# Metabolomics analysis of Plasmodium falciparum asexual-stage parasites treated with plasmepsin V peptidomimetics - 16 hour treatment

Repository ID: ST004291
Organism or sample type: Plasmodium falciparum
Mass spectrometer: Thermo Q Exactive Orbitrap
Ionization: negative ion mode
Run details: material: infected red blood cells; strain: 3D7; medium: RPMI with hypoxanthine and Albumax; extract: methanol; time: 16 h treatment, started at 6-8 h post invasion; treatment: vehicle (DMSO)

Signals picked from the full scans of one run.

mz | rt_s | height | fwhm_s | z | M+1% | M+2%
168.050 | 611 | 9.3e4 | 9 | - | - | -
837.052 | 611 | 8.6e4 | 8 | - | - | -
638.968 | 612 | 1.5e5 | 15 | - | - | -
435.935 | 612 | 1.4e5 | 6 | - | - | -
555.988 | 612 | 8.9e4 | 6 | - | - | -
741.502 | 614 | 1.2e5 | 17 | - | - | -
170.080 | 614 | 1.2e5 | 9 | - | - | -
616.987 | 614 | 1.1e5 | 8 | - | - | -
632.042 | 614 | 9.7e4 | 8 | - | - | -
212.018 | 614 | 9.3e4 | 10 | - | - | -
731.085 | 615 | 2.0e5 | 23 | - | - | -
921.032 | 615 | 1.1e5 | 11 | - | - | -
325.184 | 615 | 9.0e4 | 6 | - | - | -
214.070 | 615 | 6.8e4 | 10 | - | - | -
122.972 | 615 | 5.1e4 | 7 | - | - | -
284.268 | 615 | 8.6e4 | 7 | - | - | -
679.504 | 615 | 4.9e4 | 11 | - | - | -
692.433 | 616 | 2.3e5 | 17 | - | - | -
969.182 | 616 | 1.3e5 | 12 | - | - | -
762.084 | 616 | 1.3e5 | 6 | - | - | -
202.109 | 617 | 1.4e5 | 12 | - | - | -
160.098 | 617 | 1.1e5 | 10 | - | - | -
158.119 | 617 | 1.0e5 | 14 | - | - | -
388.116 | 618 | 1.4e5 | 12 | - | - | -
264.109 | 618 | 1.3e5 | 7 | - | - | -
406.033 | 619 | 1.4e5 | 29 | - | - | -
319.095 | 619 | 1.0e5 | 8 | - | - | -
647.102 | 620 | 2.6e5 | 6 | - | - | -
237.038 | 620 | 1.7e5 | 6 | - | - | -
101.736 | 620 | 9.0e4 | 15 | - | - | -
196.062 | 620 | 6.6e4 | 6 | - | - | -
709.102 | 621 | 2.8e5 | 22 | - | - | -
144.981 | 621 | 7.1e4 | 11 | - | - | -
225.173 | 621 | 5.9e4 | 17 | - | - | -
348.091 | 622 | 1.9e5 | 11 | - | - | -
155.010 | 622 | 1.7e5 | 10 | - | - | -
440.208 | 622 | 1.5e5 | 9 | - | - | -
367.034 | 623 | 2.0e5 | 9 | - | - | -
235.076 | 623 | 1.7e5 | 26 | - | - | -
780.241 | 623 | 1.7e5 | 10 | - | - | -
106.981 | 623 | 6.9e4 | 11 | - | - | -
885.201 | 625 | 2.2e5 | 9 | - | - | -
100.982 | 625 | 1.1e5 | 8 | - | - | -
605.135 | 627 | 1.2e5 | 11 | - | - | -
241.092 | 628 | 1.2e5 | 12 | - | - | -
123.902 | 629 | 2.7e5 | 10 | - | - | -
1255.433 | 629 | 1.5e5 | 9 | - | - | -
1233.449 | 630 | 1.3e5 | 10 | - | - | -
239.112 | 630 | 9.4e4 | 7 | - | - | -
715.290 | 631 | 3.0e5 | 9 | - | - | -
541.135 | 631 | 2.7e5 | 8 | - | - | -
169.099 | 631 | 9.7e4 | 8 | - | - | -
106.981 | 632 | 1.1e5 | 12 | - | - | -
321.073 | 635 | 2.2e5 | 13 | - | - | -
164.035 | 637 | 3.3e5 | 262 | - | - | -
293.176 | 637 | 3.2e5 | 218 | - | - | -
345.052 | 637 | 9.2e4 | 6 | - | - | -
647.102 | 639 | 1.7e5 | 6 | - | - | -
136.999 | 639 | 1.3e5 | 195 | - | - | -
101.061 | 639 | 6.2e4 | 28 | - | - | -
354.171 | 640 | 2.4e5 | 14 | - | - | -
709.103 | 640 | 1.9e5 | 6 | - | - | -
731.085 | 640 | 1.8e5 | 6 | - | - | -
144.030 | 640 | 1.6e5 | 14 | - | - | -
885.201 | 640 | 1.5e5 | 9 | - | - | -
969.183 | 640 | 1.0e5 | 6 | - | - | -
367.034 | 640 | 1.0e5 | 7 | - | - | -
126.020 | 640 | 8.5e4 | 9 | - | - | -
815.068 | 641 | 2.0e5 | 6 | - | - | -
114.936 | 641 | 1.2e5 | 59 | - | - | -
638.969 | 641 | 9.8e4 | 8 | - | - | -
793.085 | 641 | 8.9e4 | 6 | - | - | -
533.003 | 642 | 2.1e5 | 9 | - | - | -
406.034 | 642 | 1.0e5 | 7 | - | - | -
837.049 | 642 | 7.1e4 | 6 | - | - | -
713.476 | 642 | 6.5e4 | 8 | - | - | -
753.069 | 642 | 6.1e4 | 5 | - | - | -
554.985 | 643 | 2.8e5 | 7 | 1 | 17 | -
660.949 | 643 | 2.1e5 | 8 | - | - | -
682.933 | 643 | 1.0e5 | 9 | - | - | -
96.988 | 643 | 7.7e4 | 9 | - | - | -
565.976 | 643 | 7.7e4 | 3 | - | - | -
390.169 | 643 | 7.0e4 | 4 | - | - | -
482.117 | 643 | 6.2e4 | 6 | - | - | -
246.942 | 643 | 5.0e4 | 83 | - | - | -
185.972 | 643 | 4.9e4 | 34 | - | - | -
487.306 | 644 | 2.7e5 | 13 | 1 | 31 | -
510.993 | 644 | 2.0e5 | 8 | - | - | -
473.311 | 644 | 8.5e4 | 161 | - | - | -
788.898 | 644 | 7.3e4 | 5 | - | - | -
616.987 | 644 | 5.4e4 | 7 | - | - | -
116.072 | 645 | 3.2e5 | 13 | - | - | -
488.917 | 645 | 1.1e5 | 7 | - | - | -
390.001 | 645 | 9.9e4 | 12 | - | - | -
569.266 | 645 | 6.6e4 | 5 | - | - | -
766.915 | 645 | 5.9e4 | 7 | - | - | -
240.047 | 646 | 1.1e5 | 10 | - | - | -
455.932 | 646 | 1.1e5 | 8 | - | - | -
284.037 | 646 | 9.4e4 | 10 | - | - | -
435.935 | 646 | 8.5e4 | 6 | - | - | -
